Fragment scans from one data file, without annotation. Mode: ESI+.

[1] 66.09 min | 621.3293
mz: 124.9979, int: 88
mz: 131.0830, int: 102
mz: 133.0991, int: 296
mz: 157.0992, int: 139
mz: 180.8937, int: 65
mz: 184.0683, int: 69
mz: 253.1938, int: 999
mz: 254.1942, int: 152
mz: 271.2055, int: 518
mz: 272.2062, int: 132
mz: 354.8763, int: 83
mz: 365.2677, int: 83
mz: 393.1979, int: 80
mz: 393.2526, int: 69
mz: 409.2660, int: 67
mz: 427.2841, int: 143
mz: 441.0256, int: 131
mz: 447.2275, int: 101
mz: 463.1229, int: 76
mz: 463.1802, int: 187
mz: 575.3194, int: 67
mz: 621.3256, int: 331

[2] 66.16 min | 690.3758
mz: 84.0413, int: 25
mz: 200.0280, int: 98
mz: 217.0302, int: 161
mz: 320.2922, int: 39
mz: 337.3043, int: 307
mz: 338.3138, int: 115
mz: 395.0258, int: 26
mz: 410.1666, int: 37
mz: 428.2217, int: 56
mz: 495.3306, int: 76
mz: 496.2618, int: 54
mz: 496.3343, int: 97
mz: 513.3347, int: 284
mz: 514.3429, int: 999
mz: 515.3324, int: 111
mz: 547.3287, int: 30
mz: 559.3967, int: 28
mz: 571.1802, int: 41
mz: 587.3697, int: 41
mz: 617.3615, int: 68
mz: 657.1694, int: 48
mz: 690.3705, int: 939

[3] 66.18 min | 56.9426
mz: 55.9344, int: 999
mz: 56.0501, int: 289
mz: 56.1307, int: 14
mz: 56.9422, int: 218
mz: 56.9652, int: 145
mz: 57.0479, int: 94

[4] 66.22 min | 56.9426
mz: 55.9347, int: 999
mz: 56.0493, int: 228
mz: 56.1258, int: 15
mz: 56.9423, int: 267
mz: 56.9633, int: 47
mz: 57.0527, int: 177
mz: 57.0733, int: 9

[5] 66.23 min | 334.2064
mz: 98.1031, int: 273
mz: 106.0736, int: 318
mz: 119.0865, int: 336
mz: 124.9664, int: 307
mz: 149.1329, int: 320
mz: 158.9898, int: 158
mz: 159.0703, int: 192
mz: 166.8693, int: 329
mz: 172.1211, int: 217
mz: 181.0997, int: 205
mz: 190.1650, int: 234
mz: 191.0891, int: 358
mz: 208.1744, int: 407
mz: 214.1334, int: 523
mz: 220.0543, int: 188
mz: 230.1014, int: 223
mz: 255.2090, int: 287
mz: 257.8816, int: 210
mz: 284.1108, int: 289
mz: 317.1797, int: 146
mz: 317.2392, int: 503
mz: 334.2047, int: 999

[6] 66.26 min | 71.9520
mz: 42.0347, int: 218
mz: 44.0500, int: 180
mz: 55.0542, int: 58
mz: 55.9324, int: 8
mz: 55.9570, int: 197
mz: 57.0574, int: 99
mz: 57.0786, int: 6
mz: 71.9519, int: 999

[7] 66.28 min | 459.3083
mz: 81.0692, int: 377
mz: 84.0875, int: 405
mz: 120.0883, int: 282
mz: 131.0827, int: 434
mz: 135.1125, int: 295
mz: 149.0928, int: 518
mz: 162.0219, int: 368
mz: 165.0874, int: 745
mz: 166.0871, int: 219
mz: 175.1041, int: 239
mz: 193.1935, int: 387
mz: 215.1783, int: 530
mz: 239.1248, int: 999
mz: 240.9742, int: 378
mz: 245.1872, int: 653
mz: 249.1259, int: 282
mz: 269.1802, int: 372
mz: 316.2038, int: 448
mz: 386.0610, int: 370
mz: 400.2086, int: 266
mz: 423.2768, int: 292
mz: 427.1918, int: 235

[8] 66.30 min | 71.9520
mz: 40.2611, int: 26
mz: 42.0352, int: 354
mz: 42.4539, int: 30
mz: 43.0541, int: 216
mz: 44.0503, int: 788
mz: 55.0195, int: 85
mz: 55.0553, int: 230
mz: 55.9350, int: 495
mz: 55.9571, int: 281
mz: 56.0500, int: 164
mz: 57.0561, int: 178
mz: 71.9532, int: 999

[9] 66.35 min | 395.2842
mz: 83.0842, int: 266
mz: 93.0691, int: 298
mz: 95.0838, int: 346
mz: 100.1112, int: 590
mz: 101.1125, int: 243
mz: 105.0694, int: 242
mz: 121.0991, int: 251
mz: 159.1175, int: 538
mz: 161.1303, int: 935
mz: 213.1628, int: 271
mz: 215.1456, int: 225
mz: 224.0464, int: 268
mz: 241.1863, int: 320
mz: 257.1912, int: 278
mz: 295.2391, int: 357
mz: 317.2465, int: 386
mz: 323.2308, int: 356
mz: 331.2592, int: 261
mz: 334.2359, int: 266
mz: 341.2438, int: 999
mz: 359.2542, int: 649
mz: 377.2636, int: 495

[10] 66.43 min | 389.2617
mz: 43.0550, int: 270
mz: 73.0084, int: 123
mz: 99.0435, int: 184
mz: 109.0990, int: 135
mz: 131.0844, int: 179
mz: 142.9768, int: 140
mz: 201.1223, int: 126
mz: 227.1417, int: 165
mz: 259.2029, int: 195
mz: 265.1925, int: 157
mz: 265.8023, int: 212
mz: 283.7240, int: 138
mz: 293.2228, int: 140
mz: 295.2022, int: 151
mz: 298.0963, int: 152
mz: 303.2221, int: 178
mz: 335.2347, int: 167
mz: 343.2365, int: 251
mz: 343.2646, int: 176
mz: 349.1412, int: 133
mz: 371.1867, int: 146
mz: 389.2608, int: 999

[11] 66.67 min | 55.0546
mz: 53.0363, int: 999
mz: 55.0531, int: 649

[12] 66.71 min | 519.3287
mz: 86.0972, int: 44
mz: 104.0432, int: 42
mz: 104.1058, int: 44
mz: 111.1166, int: 78
mz: 141.0172, int: 60
mz: 149.9336, int: 60
mz: 153.1604, int: 39
mz: 178.1666, int: 78
mz: 184.0733, int: 210
mz: 193.0853, int: 84
mz: 253.1392, int: 420
mz: 281.0511, int: 84
mz: 287.1608, int: 35
mz: 289.1770, int: 289
mz: 308.2663, int: 50
mz: 339.2595, int: 57
mz: 343.2581, int: 42
mz: 379.2163, int: 39
mz: 457.3244, int: 53
mz: 460.2507, int: 76
mz: 501.3105, int: 82
mz: 519.3260, int: 999

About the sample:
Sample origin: Homo sapiens
MS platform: 6545 Q-TOF LC/MS
Dataset: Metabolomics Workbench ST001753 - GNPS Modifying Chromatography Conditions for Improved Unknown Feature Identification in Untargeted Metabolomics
